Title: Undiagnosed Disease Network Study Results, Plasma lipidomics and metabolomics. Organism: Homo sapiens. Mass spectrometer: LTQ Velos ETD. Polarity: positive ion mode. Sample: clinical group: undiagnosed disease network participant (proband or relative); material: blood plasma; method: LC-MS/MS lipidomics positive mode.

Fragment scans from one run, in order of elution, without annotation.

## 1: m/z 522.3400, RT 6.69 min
Product m/z|Intensity
104.107|37
105.110|11
125.000|2
184.073|100
185.077|35
186.077|23
503.332|3
504.334|9
522.345|15

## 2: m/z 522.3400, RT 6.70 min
Product m/z|Intensity
184.037|39
185.015|15
186.029|6
502.475|4
503.375|100
504.350|93

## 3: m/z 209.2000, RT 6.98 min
Product m/z|Intensity
111.062|6
121.052|5
124.053|7
134.873|9
139.113|7
149.055|20
151.042|12
153.121|6
163.117|14
167.103|33
177.155|8
181.070|7
191.069|100
192.136|8

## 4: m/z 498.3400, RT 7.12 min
Product m/z|Intensity
104.107|4
184.073|100
185.077|40
186.077|32
480.333|3
498.344|7

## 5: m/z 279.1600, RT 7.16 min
Product m/z|Intensity
123.081|7
136.973|6
148.952|25
151.114|4
167.111|4
179.113|5
195.148|5
205.029|100
209.035|5
219.119|8
223.244|4
233.194|4
243.157|11
261.159|48

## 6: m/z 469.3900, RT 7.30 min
Product m/z|Intensity
245.129|4
246.114|3
309.220|4
327.218|5
329.199|2
367.319|15
397.356|2
409.279|6
415.349|17
433.338|100
451.294|60
452.348|25
460.820|2

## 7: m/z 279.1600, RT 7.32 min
Product m/z|Intensity
123.045|8
137.082|6
148.982|29
163.098|5
167.036|5
177.212|4
195.118|6
204.998|100
219.157|8
221.133|6
223.183|6
233.165|6
243.149|16
261.149|54

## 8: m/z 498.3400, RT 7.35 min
Product m/z|Intensity
104.107|37
105.110|12
184.073|100
185.077|33
186.077|17
479.332|6
480.334|8
498.345|17

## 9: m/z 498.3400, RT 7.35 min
Product m/z|Intensity
104.111|5
184.075|24
185.053|8
479.392|100
480.300|18

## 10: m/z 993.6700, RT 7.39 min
Product m/z|Intensity
104.107|57
105.110|9
125.000|3
184.073|100
185.077|16
186.077|4
258.110|3
313.274|2
478.329|11
479.332|12
480.335|4
496.340|55
497.343|64
498.345|21

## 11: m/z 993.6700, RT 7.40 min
Product m/z|Intensity
478.569|27
479.514|24
480.489|5
497.344|100
498.181|25
510.427|10
511.406|10
512.388|2
599.583|36
600.459|46
601.396|10
933.685|2

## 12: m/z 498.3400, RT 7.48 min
Product m/z|Intensity
104.107|40
105.110|12
184.073|100
185.076|38
186.077|21
315.279|2
479.331|3
480.334|7
498.344|12

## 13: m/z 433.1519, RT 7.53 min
Product m/z|Intensity
158.971|4
215.038|11
223.007|8
244.929|11
271.136|11
279.070|32
320.974|32
326.703|4
335.142|76
377.047|100
397.306|5
414.309|10
415.315|54
416.212|6

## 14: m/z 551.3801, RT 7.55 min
Product m/z|Intensity
104.107|40
146.982|11
346.333|7
492.307|100
493.310|16
551.380|6

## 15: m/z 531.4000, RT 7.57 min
Product m/z|Intensity
104.107|39
105.110|11
184.073|100
185.077|33
186.077|18
512.391|12
513.393|13
531.402|41

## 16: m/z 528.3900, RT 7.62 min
Product m/z|Intensity
184.043|49
510.423|90
511.410|100

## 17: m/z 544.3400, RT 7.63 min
Product m/z|Intensity
104.107|44
146.982|4
339.289|2
485.263|100
544.337|20

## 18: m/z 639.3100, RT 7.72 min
Product m/z|Intensity
337.023|4
338.027|5
339.028|3
393.086|6
394.089|11
395.091|9
470.120|3
471.123|3
525.179|3
526.183|16
527.185|35
582.245|24
583.248|100
639.311|12

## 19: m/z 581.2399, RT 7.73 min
Product m/z|Intensity
147.117|7
189.164|2
239.047|7
295.110|4
337.024|38
338.027|4
393.087|54
394.090|7
469.118|22
470.121|4
525.181|93
526.184|22
581.243|100

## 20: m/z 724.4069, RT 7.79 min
Product m/z|Intensity
637.277|43
638.447|25
659.448|20
660.479|17
664.542|23
665.385|17
666.526|19
675.627|24
688.357|18
692.429|15
705.506|23
706.567|100
707.554|59
715.733|18

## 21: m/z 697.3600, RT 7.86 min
Product m/z|Intensity
294.757|6
311.290|7
314.026|5
324.303|6
525.164|15
581.245|29
659.286|100
660.293|22

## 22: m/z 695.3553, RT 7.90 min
Product m/z|Intensity
313.109|5
415.344|5
423.444|5
425.074|4
438.161|5
541.463|6
545.243|8
559.310|6
607.362|6
634.094|5
664.866|7
677.541|10
678.836|10
686.744|100

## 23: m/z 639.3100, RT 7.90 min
Product m/z|Intensity
337.023|3
338.026|3
339.028|3
393.086|4
394.089|9
395.090|7
470.121|2
471.123|3
526.183|14
527.185|30
582.244|22
583.247|100
639.310|15

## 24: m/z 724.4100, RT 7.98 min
Product m/z|Intensity
435.269|17
626.964|19
637.519|17
639.377|42
662.311|18
664.469|40
665.472|34
666.517|44
675.518|30
690.489|56
692.481|21
705.729|22
706.596|100
707.548|76

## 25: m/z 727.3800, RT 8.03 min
Product m/z|Intensity
369.181|14
557.205|5
613.266|43
614.271|9
669.329|100
670.333|27
727.383|25

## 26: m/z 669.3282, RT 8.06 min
Product m/z|Intensity
181.026|17
189.031|3
227.047|3
245.094|8
283.109|12
313.120|28
339.172|3
369.182|100
383.198|3
501.143|4
557.206|54
613.268|98
614.275|3
669.330|47

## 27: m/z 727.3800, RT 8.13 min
Product m/z|Intensity
369.182|7
557.208|3
613.267|33
669.329|100
727.385|38

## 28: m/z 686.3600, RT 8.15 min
Product m/z|Intensity
102.118|21
133.085|60
138.106|24
184.073|100
205.878|27
255.232|79
258.043|32
468.141|48
501.317|26
569.232|26
571.409|81
604.293|26
612.268|25

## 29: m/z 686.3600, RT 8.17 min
Product m/z|Intensity
325.300|8
468.207|7
477.349|5
556.334|5
569.529|4
571.408|7
597.606|4
601.239|5
626.370|6
628.443|4
642.492|4
651.491|9
668.569|28
669.431|100

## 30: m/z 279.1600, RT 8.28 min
Product m/z|Intensity
109.095|8
123.083|9
136.997|12
148.992|28
151.034|13
181.151|9
195.163|9
204.993|92
209.163|15
219.101|13
223.156|17
233.204|10
243.163|33
261.163|100

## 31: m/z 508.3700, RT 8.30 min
Product m/z|Intensity
104.035|100
184.026|13
420.288|2
431.215|9
448.382|5
449.340|11
450.361|3
463.403|3
472.451|4
489.566|8
490.401|45
491.383|8
499.711|2

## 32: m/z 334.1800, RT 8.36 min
Product m/z|Intensity
97.098|50
99.046|16
100.974|37
113.001|30
115.037|33
122.942|16
149.000|32
157.075|25
167.003|20
169.118|27
171.021|35
299.252|18
316.346|31
317.164|100

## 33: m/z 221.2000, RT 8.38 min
Product m/z|Intensity
113.143|7
121.128|4
125.033|7
155.125|3
161.087|9
162.128|4
163.125|12
165.196|9
175.083|23
177.132|14
179.151|12
193.223|20
203.125|100
204.147|3

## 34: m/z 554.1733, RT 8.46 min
Product m/z|Intensity
133.085|33
169.968|26
255.231|100
313.339|23
313.358|22
481.511|20
494.219|29

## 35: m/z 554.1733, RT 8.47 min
Product m/z|Intensity
255.152|13
371.100|27
407.142|7
453.299|8
469.127|7
493.254|8
494.239|25
495.299|12
496.293|10
517.568|12
535.516|24
536.508|68
537.444|100
548.291|7

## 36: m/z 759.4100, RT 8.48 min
Product m/z|Intensity
133.086|6
164.921|4
184.073|45
241.061|7
245.093|8
283.263|45
284.266|16
301.155|5
371.197|6
401.208|100
639.443|4
661.436|3
701.357|39
759.410|6

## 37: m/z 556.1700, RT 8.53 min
Product m/z|Intensity
105.000|23
132.962|24
133.086|100
188.050|24
267.115|22
283.259|22
413.907|23
465.355|23
490.780|24
497.300|30
501.973|22
512.457|26
537.431|96
538.434|44

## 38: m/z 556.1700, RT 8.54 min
Product m/z|Intensity
371.231|22
373.101|6
467.393|6
493.337|7
495.414|6
496.280|9
498.386|8
519.544|14
520.385|11
521.321|11
537.474|65
538.508|72
539.406|100
547.220|10

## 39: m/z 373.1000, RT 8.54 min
Product m/z|Intensity
149.044|3
266.999|10
267.999|4
268.995|36
270.974|5
283.048|6
283.262|49
284.265|8
285.009|23
286.008|17
287.006|100
301.058|5
341.037|4
357.067|92

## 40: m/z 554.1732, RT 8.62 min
Product m/z|Intensity
371.054|28
453.306|9
465.257|13
466.300|5
479.385|8
494.346|11
496.347|6
518.034|16
519.210|14
521.832|6
535.419|29
536.397|59
537.471|100
545.671|5

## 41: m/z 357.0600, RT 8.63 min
Product m/z|Intensity
91.057|3
209.078|2
266.998|19
267.999|33
268.995|33
269.980|2
270.974|3
285.009|50
286.009|83
287.006|100
340.038|3
341.034|5

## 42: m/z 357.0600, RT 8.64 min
Product m/z|Intensity
227.254|10
267.117|26
268.070|45
269.044|100
283.214|10
285.145|13
286.133|18
287.045|35
297.307|24
311.274|12
321.383|19
339.239|61
340.330|11
341.100|11

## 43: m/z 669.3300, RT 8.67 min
Product m/z|Intensity
181.026|6
245.093|4
283.109|6
313.119|14
339.171|2
369.182|64
383.197|2
557.205|36
613.267|100
614.275|3
669.329|76

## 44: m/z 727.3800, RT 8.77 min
Product m/z|Intensity
407.078|14
453.341|15
497.270|16
629.500|34
639.417|17
642.320|27
653.451|15
666.626|14
667.396|46
668.683|19
669.412|78
683.392|21
709.290|100
710.506|33

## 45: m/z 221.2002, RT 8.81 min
Product m/z|Intensity
99.112|5
123.090|18
125.090|8
134.988|5
147.042|5
157.079|6
161.040|9
163.063|13
175.086|14
177.203|12
179.177|15
193.193|15
203.103|100
204.120|19

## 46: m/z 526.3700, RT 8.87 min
Product m/z|Intensity
104.107|36
105.110|10
184.073|100
185.076|35
186.077|20
507.363|6
508.365|10
526.375|22

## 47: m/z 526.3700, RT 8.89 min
Product m/z|Intensity
184.025|25
185.013|7
506.573|2
507.432|100
508.357|31

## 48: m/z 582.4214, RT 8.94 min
Product m/z|Intensity
91.921|4
104.106|28
142.927|4
184.073|33
250.865|5
258.018|4
283.262|100
290.191|4
393.084|4
470.126|5
506.357|5
524.371|23
526.180|13
526.255|5

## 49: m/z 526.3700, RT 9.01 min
Product m/z|Intensity
104.107|44
105.110|12
184.073|100
185.076|39
186.077|25
343.310|2
508.366|12
526.376|28

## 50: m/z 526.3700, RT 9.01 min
Product m/z|Intensity
184.003|33
185.021|12
186.015|6
506.366|4
507.400|59
508.368|100

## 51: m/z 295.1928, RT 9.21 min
Product m/z|Intensity
109.048|5
123.079|10
137.089|6
151.165|5
181.156|5
195.173|5
221.230|8
235.242|16
237.200|6
249.256|10
253.215|6
259.207|11
263.242|23
277.230|100

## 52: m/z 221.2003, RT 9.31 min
Product m/z|Intensity
95.127|4
123.101|11
125.091|10
133.118|6
135.104|6
149.108|7
158.949|5
161.194|9
162.040|6
163.140|12
165.055|8
177.126|5
179.188|7
203.140|100

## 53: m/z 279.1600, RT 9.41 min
Product m/z|Intensity
123.096|12
137.082|6
148.913|22
151.106|6
179.067|6
195.079|6
205.097|100
209.176|9
219.100|13
221.234|6
223.148|6
233.075|7
243.111|22
261.154|72

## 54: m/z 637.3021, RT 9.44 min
Product m/z|Intensity
337.061|29
363.208|7
393.101|90
413.076|12
449.201|10
469.159|22
525.208|31
581.296|100

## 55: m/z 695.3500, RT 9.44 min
Product m/z|Intensity
133.088|5
171.138|6
227.202|6
309.278|17
321.210|12
457.195|10
465.337|5
525.169|5
575.423|8
637.303|100
650.966|5
659.372|7
660.435|5
695.346|20

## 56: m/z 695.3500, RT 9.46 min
Product m/z|Intensity
365.200|16
413.127|17
457.207|20
521.377|12
575.428|22
607.496|18
610.333|17
619.500|10
621.554|15
635.518|41
637.511|43
651.338|16
659.395|75
677.434|100

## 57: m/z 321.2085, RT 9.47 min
Product m/z|Intensity
109.106|8
191.085|7
195.108|21
233.068|8
261.051|27
263.187|18
275.073|25
277.105|7
278.969|17
285.189|15
293.085|12
302.284|9
303.161|100
304.188|21

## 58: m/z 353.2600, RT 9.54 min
Product m/z|Intensity
109.059|7
123.037|12
137.037|10
195.118|11
209.147|8
223.135|8
265.105|26
279.135|10
293.124|42
295.145|20
307.197|19
317.253|21
335.220|100
336.206|7

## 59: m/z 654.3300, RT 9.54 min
Product m/z|Intensity
329.096|6
330.099|4
369.182|2
370.186|3
386.161|2
409.062|5
410.065|3
541.155|9
542.159|30
597.217|16
598.221|100
637.304|9

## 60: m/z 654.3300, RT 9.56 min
Product m/z|Intensity
369.169|17
370.172|19
447.157|4
448.149|6
542.195|6
597.191|12
598.214|74
636.257|3
637.324|100

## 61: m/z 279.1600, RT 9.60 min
Product m/z|Intensity
123.011|6
137.062|8
148.956|28
151.096|6
165.143|6
195.232|6
205.006|100
209.103|7
219.133|10
221.115|7
223.179|8
233.230|7
243.224|24
261.206|77

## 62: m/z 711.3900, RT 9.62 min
Product m/z|Intensity
369.181|100
370.185|4
447.168|28
597.272|3
621.308|6
653.335|11
711.386|2

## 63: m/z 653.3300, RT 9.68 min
Product m/z|Intensity
181.025|10
267.150|3
353.187|5
369.181|100
373.187|7
391.106|3
447.168|35
541.157|3
597.223|7
597.273|9
621.308|6
653.336|31

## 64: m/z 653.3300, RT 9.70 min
Product m/z|Intensity
369.186|100
373.191|2
447.162|28
597.260|22
621.350|2

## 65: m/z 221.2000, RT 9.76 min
Product m/z|Intensity
111.083|15
112.992|8
125.004|11
133.140|13
159.107|7
161.172|15
163.058|43
165.135|8
175.116|29
177.040|8
179.061|18
193.134|15
203.135|100
203.964|11

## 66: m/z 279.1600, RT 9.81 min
Product m/z|Intensity
123.089|9
137.124|6
149.049|27
151.166|8
165.100|6
167.018|6
205.012|100
209.159|8
219.195|13
221.205|7
223.199|8
233.082|9
243.231|17
261.179|58

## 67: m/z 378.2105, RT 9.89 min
Product m/z|Intensity
97.024|17
99.100|16
113.098|16
115.074|22
123.025|14
142.069|15
155.045|17
157.095|14
248.237|14
315.294|17
318.193|13
337.183|14
360.328|100
361.145|61

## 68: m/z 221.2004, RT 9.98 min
Product m/z|Intensity
111.059|5
123.087|5
125.033|5
133.042|6
150.056|9
161.044|11
163.069|27
165.132|10
175.144|20
177.150|15
179.108|17
193.078|8
203.143|100
204.144|5

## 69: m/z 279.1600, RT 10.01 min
Product m/z|Intensity
95.114|6
109.075|5
137.085|5
148.977|24
151.153|4
195.180|6
205.046|100
209.102|5
219.079|10
221.135|7
223.163|6
233.022|6
243.213|21
261.179|61

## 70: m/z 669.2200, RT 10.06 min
Product m/z|Intensity
425.310|28
481.391|21
539.349|25
581.394|34
582.591|26
593.433|37
609.220|60
611.386|29
613.380|96
633.415|24
637.551|28
650.777|21
651.423|100
652.383|23

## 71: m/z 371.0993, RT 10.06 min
Product m/z|Intensity
149.045|5
266.998|38
268.978|4
281.050|10
285.009|100
299.062|6
339.038|4
355.069|49

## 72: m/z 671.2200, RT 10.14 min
Product m/z|Intensity
253.098|12
367.355|13
533.324|13
541.426|23
573.502|15
586.179|20
608.305|12
611.275|63
612.227|13
613.392|33
615.327|14
627.365|16
653.424|100
654.668|20

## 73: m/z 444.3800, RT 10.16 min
Product m/z|Intensity
325.352|8
341.035|16
359.011|13
367.244|12
369.165|9
381.261|7
384.116|13
385.166|12
386.402|8
409.239|23
412.331|9
426.389|42
427.223|100
429.121|22

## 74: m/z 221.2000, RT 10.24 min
Product m/z|Intensity
109.121|9
123.024|6
136.099|6
137.150|7
151.106|9
159.128|9
161.047|28
163.170|31
165.121|10
175.169|41
179.083|17
193.080|12
203.188|100
204.045|7

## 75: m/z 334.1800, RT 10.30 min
Product m/z|Intensity
97.021|24
98.957|13
101.041|18
108.970|17
111.079|14
113.059|17
115.007|24
123.037|12
149.091|21
168.990|16
171.059|22
299.302|17
316.130|27
317.223|100

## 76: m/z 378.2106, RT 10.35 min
Product m/z|Intensity
97.112|31
99.084|25
113.021|23
114.112|28
123.064|32
141.183|23
157.074|13
248.310|13
289.951|22
295.319|12
317.950|26
319.203|14
360.319|100
361.258|92

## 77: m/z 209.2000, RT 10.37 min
Product m/z|Intensity
100.041|3
113.103|4
135.155|4
139.043|9
149.011|25
151.166|8
152.142|11
153.108|10
163.084|11
167.005|38
173.220|10
177.135|5
181.074|9
191.094|100

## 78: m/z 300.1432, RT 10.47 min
Product m/z|Intensity
155.129|4
165.194|2
183.094|2
201.109|2
212.105|5
223.096|2
226.160|3
240.152|6
255.099|8
258.801|2
264.201|4
265.254|3
282.102|26
283.106|100

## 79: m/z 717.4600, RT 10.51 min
Product m/z|Intensity
191.092|9
410.179|3
532.247|6
588.229|4
643.376|3
644.362|29
699.502|16
700.432|100
701.066|2

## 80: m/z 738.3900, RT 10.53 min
Product m/z|Intensity
465.689|4
521.600|7
548.281|100
549.292|20
653.371|9
676.428|5
677.976|8
679.406|10
680.332|4
695.415|6
703.513|5
719.485|4
720.493|18
721.570|11

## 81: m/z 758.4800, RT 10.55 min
Product m/z|Intensity
184.045|48
281.067|38
341.171|24
374.293|26
429.008|30
485.343|27
503.239|43
505.321|100
673.316|43
698.338|34
699.465|63
740.029|23
740.644|63
741.582|64

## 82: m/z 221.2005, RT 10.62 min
Product m/z|Intensity
123.110|11
147.083|8
153.064|7
159.209|6
161.094|9
162.114|5
163.168|15
165.116|14
175.198|21
177.226|5
179.140|13
179.902|5
193.172|5
203.135|100

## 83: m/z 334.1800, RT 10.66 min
Product m/z|Intensity
97.058|17
101.056|21
108.982|14
111.050|11
113.007|15
114.921|16
123.036|12
148.985|18
169.033|13
171.154|17
257.061|11
299.191|24
316.247|16
317.301|100

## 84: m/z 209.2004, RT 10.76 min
Product m/z|Intensity
113.030|13
121.090|5
135.027|9
139.087|17
149.079|35
151.062|13
152.179|11
153.051|11
163.157|14
167.100|34
177.042|8
182.178|17
191.049|100
192.051|5

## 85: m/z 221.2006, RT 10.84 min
Product m/z|Intensity
109.056|7
111.087|4
113.053|7
121.132|4
123.142|4
133.871|3
135.128|5
147.081|8
161.102|17
163.169|14
165.172|8
177.127|12
179.205|22
203.156|100

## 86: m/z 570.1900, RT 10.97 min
Product m/z|Intensity
317.311|2
371.176|14
372.131|7
373.132|23
476.461|3
477.454|7
478.433|2
505.270|2
509.517|2
511.409|3
521.084|100
551.380|7
552.450|9
553.426|21

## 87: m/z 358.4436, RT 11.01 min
Product m/z|Intensity
169.113|11
268.030|11
269.091|9
270.155|15
270.947|7
281.140|7
284.089|8
295.221|8
298.140|15
313.223|7
322.262|15
323.289|11
340.138|26
341.162|100

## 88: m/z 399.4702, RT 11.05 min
Product m/z|Intensity
199.030|19
255.180|5
267.139|7
269.182|7
296.314|7
299.158|100
311.280|6
339.202|9
341.179|5
353.304|12
363.324|5
376.427|10
381.267|37
382.317|4

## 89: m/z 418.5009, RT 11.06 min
Product m/z|Intensity
357.439|6
358.444|100
375.449|3
376.455|42
377.458|9

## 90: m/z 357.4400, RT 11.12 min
Product m/z|Intensity
209.078|1
287.005|1
357.438|100

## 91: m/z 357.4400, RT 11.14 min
Product m/z|Intensity
113.072|13
197.146|15
209.151|17
265.282|14
269.274|26
283.232|20
297.235|19
311.305|15
313.363|12
321.356|26
339.283|100
340.295|23
341.313|16
357.440|44
